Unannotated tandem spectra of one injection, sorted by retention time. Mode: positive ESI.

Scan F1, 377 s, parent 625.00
 Peak m/z        RA
-------------------
  151.063      1.00
  152.070      0.83
  222.128      0.35
  437.217      0.31
  359.204      0.29
  134.060      0.25
  238.159      0.17
  254.191      0.15
  477.302      0.15
  252.175      0.14
  397.162      0.12
  329.136      0.11
  152.106      0.10
  153.073      0.10
  258.222      0.10
  387.204      0.10
  240.175      0.09
  279.094      0.09
  133.053      0.09
  485.179      0.09
  261.111      0.08
  581.249      0.08

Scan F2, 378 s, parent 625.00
 Peak m/z        RA
-------------------
  151.063      1.00
  152.070      0.87
  222.128      0.27
  134.060      0.25
  437.216      0.24
  359.204      0.23
  477.301      0.14
  238.159      0.13
  254.190      0.11
  261.110      0.10
  268.207      0.10
  329.137      0.10
  252.175      0.10
  153.073      0.09
  581.247      0.09
  133.053      0.09
  258.221      0.09
  397.162      0.08
  242.190      0.08
  240.175      0.08
  105.059      0.08
  558.265      0.08

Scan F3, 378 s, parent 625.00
 Peak m/z        RA
-------------------
  151.063      1.00
  152.070      0.80
  222.128      0.27
  134.060      0.25
  268.206      0.21
  359.204      0.19
  477.302      0.14
  437.217      0.14
  261.110      0.13
  242.191      0.13
  521.329      0.09
  238.159      0.09
  258.222      0.09
  387.205      0.09
  133.053      0.09
  252.176      0.09
  254.191      0.09
  153.073      0.09
  240.175      0.08
  105.060      0.08
  581.250      0.08
  201.048      0.07

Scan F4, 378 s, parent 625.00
 Peak m/z        RA
-------------------
  151.063      1.00
  152.070      0.80
  268.207      0.41
  222.129      0.38
  134.060      0.27
  359.204      0.21
  261.111      0.20
  242.191      0.20
  477.303      0.20
  387.206      0.14
  521.329      0.13
  258.222      0.12
  240.175      0.12
  238.160      0.11
  252.175      0.10
  254.192      0.09
  201.047      0.09
  279.094      0.09
  223.132      0.09
  133.053      0.09
  173.046      0.09
  437.218      0.08

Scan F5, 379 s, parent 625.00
 Peak m/z        RA
-------------------
  151.063      1.00
  152.070      0.73
  268.206      0.57
  222.128      0.49
  134.060      0.28
  477.302      0.24
  359.204      0.23
  261.110      0.22
  387.206      0.22
  258.222      0.20
  242.191      0.20
  521.328      0.16
  240.175      0.14
  252.175      0.13
  432.311      0.12
  597.244      0.12
  469.330      0.11
  269.209      0.11
  223.133      0.11
  201.048      0.11
   84.960      0.10
  238.159      0.10

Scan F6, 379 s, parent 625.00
 Peak m/z        RA
-------------------
  151.063      1.00
  152.070      0.66
  268.207      0.53
  222.128      0.51
  134.060      0.28
  477.302      0.28
  258.222      0.28
  387.206      0.26
  359.203      0.24
  261.110      0.22
  521.329      0.20
  242.191      0.20
  607.331      0.17
  105.063      0.16
  388.203      0.15
  240.175      0.15
  361.285      0.15
  252.175      0.15
  597.245      0.14
  432.311      0.14
  173.046      0.13
  201.048      0.13

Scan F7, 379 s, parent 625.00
 Peak m/z        RA
-------------------
  151.063      1.00
  152.069      0.61
  222.128      0.49
  258.222      0.45
  268.206      0.38
  477.303      0.32
  387.207      0.30
  134.060      0.29
  359.204      0.26
  521.330      0.26
  607.330      0.23
  261.111      0.21
  173.047      0.20
  201.048      0.19
  254.191      0.18
  226.159      0.17
  279.094      0.17
  240.175      0.17
  597.245      0.17
  252.175      0.17
  242.191      0.16
  361.286      0.15

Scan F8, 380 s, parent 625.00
 Peak m/z        RA
-------------------
  151.063      1.00
  152.070      0.65
  258.222      0.64
  477.302      0.44
  222.128      0.39
  521.329      0.36
  173.047      0.33
  607.331      0.33
  359.203      0.32
  134.060      0.31
  254.191      0.28
  387.204      0.24
  201.048      0.24
  268.206      0.24
  279.095      0.23
  240.174      0.22
  252.176      0.21
   91.055      0.21
  226.159      0.20
   84.960      0.20
  491.279      0.20
  242.191      0.18

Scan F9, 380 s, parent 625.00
 Peak m/z        RA
-------------------
  151.063      1.00
  258.222      0.81
  152.069      0.61
  477.301      0.51
  521.329      0.48
  607.333      0.42
  173.046      0.41
  254.191      0.40
  359.204      0.38
  252.176      0.36
  266.191      0.35
  222.129      0.34
  134.060      0.32
  279.094      0.29
   91.055      0.27
  201.047      0.27
  485.324      0.27
  240.174      0.27
   84.960      0.25
  270.222      0.25
  416.316      0.24
  491.280      0.23

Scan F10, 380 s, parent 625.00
 Peak m/z        RA
-------------------
  151.063      1.00
  258.222      0.89
  521.329      0.67
  477.302      0.62
  152.068      0.60
  266.191      0.59
  439.232      0.56
  173.046      0.54
  607.331      0.51
  254.191      0.49
  252.175      0.49
  112.112      0.49
  359.204      0.43
  418.332      0.41
  279.094      0.41
  201.047      0.39
   91.055      0.36
  416.316      0.34
  407.245      0.34
  134.060      0.34
  240.175      0.34
  527.280      0.34

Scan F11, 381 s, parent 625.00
 Peak m/z        RA
-------------------
  439.232      1.00
  151.063      0.78
  521.328      0.64
  258.222      0.64
  149.023      0.62
  112.112      0.60
  173.046      0.57
  359.208      0.56
  266.191      0.56
  418.332      0.54
  152.068      0.51
  477.302      0.48
  252.175      0.48
  607.334      0.44
  254.191      0.43
  201.047      0.36
   91.054      0.35
  527.281      0.34
   84.960      0.34
  279.094      0.33
  270.221      0.32
  240.175      0.31

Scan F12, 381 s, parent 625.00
 Peak m/z        RA
-------------------
  149.024      1.00
  439.232      0.95
  151.063      0.52
  521.328      0.44
  112.113      0.43
  173.046      0.41
  359.211      0.41
  258.222      0.40
  121.029      0.39
  418.332      0.38
  395.074      0.38
  252.176      0.37
  152.068      0.35
  477.302      0.34
  266.191      0.32
  391.209      0.32
  254.191      0.30
  607.332      0.30
  374.212      0.28
  207.066      0.28
  201.048      0.27
   91.055      0.26

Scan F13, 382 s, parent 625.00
 Peak m/z        RA
-------------------
  149.024      1.00
  439.232      0.55
  395.074      0.48
  121.029      0.40
  151.063      0.31
  173.046      0.28
  521.328      0.28
  151.033      0.25
  207.066      0.25
  374.211      0.24
  391.209      0.23
  258.222      0.22
  240.175      0.21
  152.068      0.20
  607.331      0.19
  254.192      0.19
  252.175      0.18
  477.300      0.17
  112.113      0.16
   84.960      0.16
  279.094      0.16
  201.047      0.15

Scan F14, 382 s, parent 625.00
 Peak m/z        RA
-------------------
  149.024      1.00
  151.033      0.54
  395.074      0.53
  121.029      0.40
  439.231      0.34
  151.063      0.27
  222.128      0.27
  485.290      0.26
  521.329      0.25
  173.045      0.25
  240.175      0.24
  207.066      0.23
  258.222      0.21
  374.211      0.21
  391.210      0.20
  244.206      0.20
  152.068      0.19
  339.194      0.19
  254.191      0.19
  252.176      0.16
  359.216      0.16
  607.331      0.16

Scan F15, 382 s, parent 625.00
 Peak m/z        RA
-------------------
  151.033      1.00
  149.024      0.97
  222.128      0.69
  395.074      0.49
  244.206      0.43
  485.288      0.43
  121.029      0.39
  240.176      0.37
  173.046      0.36
  151.063      0.35
  521.329      0.32
  339.194      0.32
  152.068      0.29
  254.191      0.26
  233.113      0.26
  258.222      0.25
  439.232      0.24
  207.066      0.23
  607.330      0.23
  377.194      0.22
  391.209      0.20
  279.095      0.20

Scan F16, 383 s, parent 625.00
 Peak m/z        RA
-------------------
  151.033      1.00
  222.128      0.91
  485.289      0.46
  149.024      0.45
  244.207      0.42
  240.175      0.34
  173.046      0.33
  339.193      0.30
  152.069      0.29
  151.063      0.28
  521.330      0.26
  607.332      0.23
  254.191      0.23
  233.112      0.21
  258.221      0.21
  121.029      0.21
  223.132      0.20
  134.060      0.19
  377.194      0.18
  395.074      0.18
  481.290      0.18
  236.145      0.17

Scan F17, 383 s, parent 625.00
 Peak m/z        RA
-------------------
  222.128      1.00
  151.033      0.67
  485.288      0.39
  152.069      0.31
  244.206      0.29
  173.045      0.28
  240.175      0.27
  151.064      0.26
  521.329      0.21
  223.132      0.20
  149.024      0.19
  258.222      0.19
  134.060      0.19
  339.194      0.18
  607.331      0.18
  207.105      0.17
  236.144      0.17
  254.191      0.16
  233.112      0.16
  119.086      0.14
  481.291      0.13
  359.218      0.13

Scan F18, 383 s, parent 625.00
 Peak m/z        RA
-------------------
  222.128      1.00
  151.033      0.40
  485.289      0.29
  152.069      0.29
  173.046      0.27
  151.063      0.24
  223.132      0.21
  240.175      0.20
  521.330      0.20
  236.144      0.20
  134.060      0.20
  244.206      0.17
  258.222      0.17
  607.330      0.16
  207.105      0.16
  275.164      0.16
  254.191      0.16
  455.226      0.16
  252.175      0.14
  423.166      0.13
  341.210      0.13
  270.222      0.11

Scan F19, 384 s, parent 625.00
 Peak m/z        RA
-------------------
  222.128      1.00
  152.069      0.33
  173.045      0.32
  455.225      0.32
  151.063      0.32
  341.208      0.26
  236.143      0.25
  485.288      0.24
  275.165      0.23
  521.328      0.22
  134.060      0.21
  151.032      0.20
  258.222      0.20
  223.132      0.19
  240.175      0.18
  252.175      0.18
  607.330      0.16
  254.191      0.16
  207.105      0.16
  423.166      0.15
  279.094      0.15
  201.048      0.15

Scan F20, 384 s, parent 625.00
 Peak m/z        RA
-------------------
  222.128      1.00
  455.226      0.57
  341.209      0.51
  151.063      0.50
  173.046      0.49
  152.069      0.41
  236.144      0.40
  252.175      0.34
  275.165      0.30
  521.328      0.28
  258.222      0.27
  134.060      0.26
  485.287      0.24
  240.174      0.24
  254.190      0.23
  423.166      0.23
  272.238      0.21
  223.133      0.19
  279.094      0.19
  201.048      0.19
  607.329      0.19
   84.960      0.19

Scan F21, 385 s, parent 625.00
 Peak m/z        RA
-------------------
  222.128      1.00
  341.209      0.86
  173.046      0.77
  151.063      0.74
  455.226      0.72
  252.175      0.59
  152.069      0.53
  236.144      0.52
  272.238      0.48
  521.328      0.47
  258.222      0.41
  275.165      0.36
  423.167      0.36
  254.191      0.36
  134.061      0.33
  245.116      0.30
  240.175      0.30
  279.094      0.28
  201.047      0.27
  270.222      0.26
   84.960      0.26
  485.286      0.25

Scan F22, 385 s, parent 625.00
 Peak m/z        RA
-------------------
  173.045      1.00
  151.063      0.98
  341.209      0.91
  222.128      0.69
  272.238      0.69
  252.175      0.67
  521.328      0.55
  152.068      0.54
  455.226      0.52
  236.143      0.51
  258.222      0.48
  423.166      0.47
  254.191      0.41
  245.115      0.38
  240.176      0.36
  134.060      0.34
   84.960      0.33
  201.047      0.33
  485.288      0.33
  270.222      0.32
  279.094      0.32
  565.355      0.28

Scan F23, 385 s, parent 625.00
 Peak m/z        RA
-------------------
  173.046      1.00
  151.063      0.90
  272.238      0.61
  252.175      0.60
  521.330      0.54
  341.209      0.49
  152.069      0.48
  258.222      0.44
  423.166      0.43
  236.144      0.41
  222.128      0.40
  245.116      0.39
  240.175      0.36
  254.191      0.33
  134.060      0.32
   84.960      0.31
  565.357      0.31
  270.222      0.31
  279.094      0.30
  485.289      0.29
  201.047      0.28
  491.279      0.28

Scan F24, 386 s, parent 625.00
 Peak m/z        RA
-------------------
  173.046      1.00
  151.063      0.97
  272.238      0.56
  252.175      0.54
  521.329      0.52
  152.069      0.49
  423.166      0.46
  258.222      0.45
  240.176      0.40
  245.116      0.38
  279.095      0.38
  270.222      0.32
  254.191      0.32
  201.047      0.32
  565.355      0.31
   84.960      0.30
  134.061      0.30
  256.207      0.27
  236.143      0.27
  287.149      0.26
  485.288      0.25
  391.211      0.25

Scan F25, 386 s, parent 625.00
 Peak m/z        RA
-------------------
  173.045      1.00
  151.063      0.96
  152.069      0.52
  252.175      0.51
  423.166      0.50
  272.238      0.50
  521.330      0.49
  258.222      0.48
  240.175      0.47
  245.116      0.38
  444.200      0.36
  279.094      0.36
  254.191      0.35
  201.048      0.34
  270.222      0.33
  134.060      0.32
  565.355      0.32
   84.960      0.30
  373.216      0.28
  491.282      0.27
  256.206      0.27
  391.210      0.25

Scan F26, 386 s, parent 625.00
 Peak m/z        RA
-------------------
  173.045      1.00
  151.063      0.94
  444.200      0.69
  152.069      0.54
  240.175      0.53
  521.329      0.51
  252.175      0.50
  258.222      0.49
  423.166      0.46
  272.237      0.41
  565.356      0.37
  245.115      0.37
  134.061      0.34
  254.192      0.34
  373.215      0.33
  279.094      0.32
  491.279      0.32
  270.222      0.30
  201.047      0.29
   84.960      0.27
  385.164      0.26
  485.288      0.26

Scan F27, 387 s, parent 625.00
 Peak m/z        RA
-------------------
  173.046      1.00
  151.063      0.95
  444.200      0.88
  152.069      0.59
  240.175      0.55
  252.175      0.52
  258.222      0.50
  423.167      0.50
  521.329      0.49
  134.061      0.37
  245.115      0.37
  279.094      0.37
  254.192      0.36
  565.355      0.34
   84.960      0.33
  201.047      0.33
  272.237      0.31
  491.279      0.28
  270.222      0.27
  373.219      0.27
  485.290      0.27
  256.206      0.26

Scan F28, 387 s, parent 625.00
 Peak m/z        RA
-------------------
  173.046      1.00
  151.063      0.97
  444.200      0.73
  152.069      0.66
  252.175      0.59
  240.175      0.54
  258.222      0.53
  521.330      0.47
  423.165      0.45
  373.214      0.43
  134.060      0.43
  245.115      0.40
  565.355      0.36
  254.191      0.35
  201.048      0.33
  485.286      0.32
   84.960      0.31
  279.093      0.31
  270.221      0.28
  133.053      0.25
  119.086      0.24
  256.206      0.24

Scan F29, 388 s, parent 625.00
 Peak m/z        RA
-------------------
  173.046      1.00
  151.063      0.95
  152.069      0.66
  252.175      0.59
  258.222      0.57
  240.176      0.54
  423.167      0.48
  134.060      0.43
  521.329      0.43
  373.215      0.43
  444.200      0.42
  245.116      0.42
  565.355      0.40
  485.288      0.39
  254.191      0.36
  279.095      0.33
   84.960      0.32
  201.048      0.32
  270.222      0.28
  461.270      0.25
  491.279      0.25
  389.194      0.24

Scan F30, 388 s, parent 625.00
 Peak m/z        RA
-------------------
  173.046      1.00
  151.063      0.98
  152.069      0.69
  258.222      0.61
  252.175      0.53
  423.166      0.50
  240.176      0.49
  373.214      0.47
  245.116      0.44
  134.060      0.43
  521.330      0.42
  565.356      0.40
  485.287      0.38
  254.191      0.35
  201.048      0.35
  279.094      0.35
   84.961      0.34
  270.223      0.32
  469.330      0.29
  105.068      0.29
  451.321      0.27
  119.086      0.26

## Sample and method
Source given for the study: cover crops
Study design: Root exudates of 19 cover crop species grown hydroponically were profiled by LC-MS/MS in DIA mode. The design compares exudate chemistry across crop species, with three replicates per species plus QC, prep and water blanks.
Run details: method: UPLC T3 column, positive mode, Q-TOF DIA; material: root exudate; setting: hydroponic
Project: CoverCrop RootExudates LCMS/MS DIA
MassIVE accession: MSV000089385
